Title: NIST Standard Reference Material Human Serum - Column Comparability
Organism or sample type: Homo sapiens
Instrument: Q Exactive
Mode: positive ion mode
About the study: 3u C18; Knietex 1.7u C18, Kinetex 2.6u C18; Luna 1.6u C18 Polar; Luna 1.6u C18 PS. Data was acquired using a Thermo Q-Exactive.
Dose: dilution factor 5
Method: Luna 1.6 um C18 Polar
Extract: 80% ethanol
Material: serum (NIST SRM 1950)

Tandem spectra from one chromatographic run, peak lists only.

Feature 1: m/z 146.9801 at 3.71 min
64.928: 15
84.044: 4
84.960: 21
88.953: 22
97.007: 18
102.970: 4
105.954: 5
120.024: 4
122.019: 16
123.023: 4
123.964: 100
124.015: 68
142.025: 12
146.980: 4

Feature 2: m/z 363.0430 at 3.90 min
84.960: 5
180.045: 4
198.055: 5
208.039: 22
226.050: 13
271.087: 2
289.097: 3
317.038: 8
335.047: 39
344.055: 4
353.059: 100
354.062: 5
363.043: 57

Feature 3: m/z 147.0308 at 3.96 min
64.928: 19
84.045: 4
84.081: 4
84.960: 24
88.952: 15
97.008: 17
102.970: 8
105.954: 9
120.981: 5
122.019: 12
123.022: 9
123.964: 100
124.015: 57
142.026: 11

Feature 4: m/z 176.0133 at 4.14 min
55.935: 19
84.960: 13
97.007: 27
106.992: 35
113.964: 5
125.002: 100
125.961: 14
128.951: 56
135.945: 22
146.961: 51
151.938: 13
153.955: 27
158.003: 17
176.014: 15

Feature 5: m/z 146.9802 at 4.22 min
64.928: 19
84.044: 4
84.960: 21
88.953: 12
97.008: 13
102.970: 3
120.024: 3
120.981: 3
122.019: 13
123.023: 5
123.964: 100
124.015: 60
142.026: 12
146.981: 4

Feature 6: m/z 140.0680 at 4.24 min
56.965: 77
58.961: 2
74.097: 55
74.975: 2
97.991: 4
111.968: 3
114.089: 5
116.002: 4
116.966: 22
116.972: 7
140.068: 100

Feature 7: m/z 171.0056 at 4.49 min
89.940: 3
90.903: 5
99.003: 9
107.950: 4
122.019: 63
125.961: 9
130.966: 10
131.930: 3
132.004: 15
148.977: 25
149.940: 17
150.014: 100

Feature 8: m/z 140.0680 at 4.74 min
56.965: 100
74.097: 46
97.991: 5
114.089: 5
116.002: 5
116.965: 12
116.972: 8
140.068: 72

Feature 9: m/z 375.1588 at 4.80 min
148.050: 29
148.087: 6
149.054: 4
176.082: 100
177.085: 18
375.158: 36

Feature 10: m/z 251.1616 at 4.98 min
59.050: 5
80.948: 26
153.808: 5
170.966: 6
193.873: 6
229.075: 29
239.857: 6
247.086: 22
251.161: 100

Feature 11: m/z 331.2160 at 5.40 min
77.890: 2
149.059: 3
267.054: 11
285.065: 10
285.882: 3
308.899: 4
325.155: 3
331.216: 100

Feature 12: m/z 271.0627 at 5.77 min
84.960: 21
86.111: 3
91.928: 7
174.899: 4
192.911: 22
210.921: 16
220.906: 12
238.916: 4
240.041: 3
243.068: 3
248.901: 12
266.911: 15
271.063: 100

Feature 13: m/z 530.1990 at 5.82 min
56.965: 3
154.932: 4
172.943: 24
190.953: 28
195.958: 16
213.969: 17
327.164: 4
345.173: 4
363.183: 8
407.120: 13
425.132: 28
443.141: 100
444.144: 9
466.159: 2

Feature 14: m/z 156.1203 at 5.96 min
53.940: 5
56.965: 8
74.938: 8
77.042: 11
92.948: 4
93.037: 8
105.073: 100
113.964: 4
115.964: 24
126.955: 7
131.974: 4
133.104: 23
133.975: 12
144.966: 5

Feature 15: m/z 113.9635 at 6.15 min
62.024: 2
69.045: 2
71.029: 100
72.937: 12
80.035: 36
90.001: 5
90.948: 10
91.001: 7
96.081: 2
99.006: 5
100.006: 3
100.024: 4
108.958: 2
113.964: 2

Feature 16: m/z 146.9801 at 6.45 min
64.928: 16
83.013: 2
84.960: 3
92.018: 3
105.953: 7
121.966: 3
122.019: 2
123.964: 100
124.015: 16
142.025: 3
146.980: 6

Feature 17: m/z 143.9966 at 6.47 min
56.965: 14
62.929: 4
70.013: 11
79.018: 100
84.960: 13
88.023: 86
90.020: 2
97.028: 4
102.970: 5
120.981: 3
121.966: 27
122.019: 8

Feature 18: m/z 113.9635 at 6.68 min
59.061: 2
62.024: 2
69.045: 2
71.029: 100
72.937: 12
80.034: 37
90.001: 7
90.948: 7
91.001: 9
99.006: 8
100.006: 7
100.024: 5
108.958: 3
113.964: 2

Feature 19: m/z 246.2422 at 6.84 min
71.892: 4
124.087: 34
128.951: 23
146.961: 23
176.972: 59
177.968: 5
194.982: 30
204.968: 6
246.242: 100

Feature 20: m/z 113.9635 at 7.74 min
59.061: 5
62.024: 3
69.045: 5
71.029: 100
72.937: 4
80.034: 38
90.001: 9
90.948: 2
91.001: 8
99.006: 10
100.006: 7
100.024: 5

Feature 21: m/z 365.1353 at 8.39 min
57.070: 5
59.052: 5
80.948: 8
90.977: 12
365.136: 100

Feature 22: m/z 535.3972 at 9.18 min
339.251: 100
340.255: 10
469.553: 9
535.393: 37

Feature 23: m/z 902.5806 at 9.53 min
82.055: 6
86.097: 57
104.918: 5
146.982: 100
184.073: 36
231.124: 6
251.022: 5
327.954: 6
512.243: 6
697.231: 7
720.403: 6
834.588: 8

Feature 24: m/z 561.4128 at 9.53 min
173.881: 8
283.187: 12
451.771: 8
561.413: 100

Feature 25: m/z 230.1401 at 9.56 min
78.930: 6
82.945: 6
105.078: 6
118.949: 8
119.957: 7
120.965: 21
121.973: 47
136.960: 9
148.087: 13
163.964: 6
165.963: 54
184.889: 19
189.113: 9
230.141: 100

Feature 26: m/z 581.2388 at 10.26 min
226.075: 5
227.118: 4
241.097: 58
241.867: 4
253.097: 24
255.113: 6
283.107: 100
284.109: 5
295.106: 23
296.112: 5
297.124: 8
299.138: 5
443.298: 4

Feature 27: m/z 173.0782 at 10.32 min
68.928: 3
97.938: 3
100.112: 9
105.126: 3
149.940: 6
173.079: 100

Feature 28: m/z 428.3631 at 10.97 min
52.024: 2
55.942: 2
69.070: 6
80.880: 2
83.085: 2
94.883: 3
164.083: 26
165.091: 100
166.095: 6
191.106: 4
205.122: 11
428.365: 50

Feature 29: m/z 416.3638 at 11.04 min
150.068: 22
151.075: 100
152.082: 6
168.120: 4
177.091: 8
191.107: 20
369.217: 4
416.364: 53

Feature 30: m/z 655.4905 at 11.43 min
68.055: 6
91.927: 12
194.914: 5
267.937: 6
317.208: 25
521.996: 6
655.490: 100
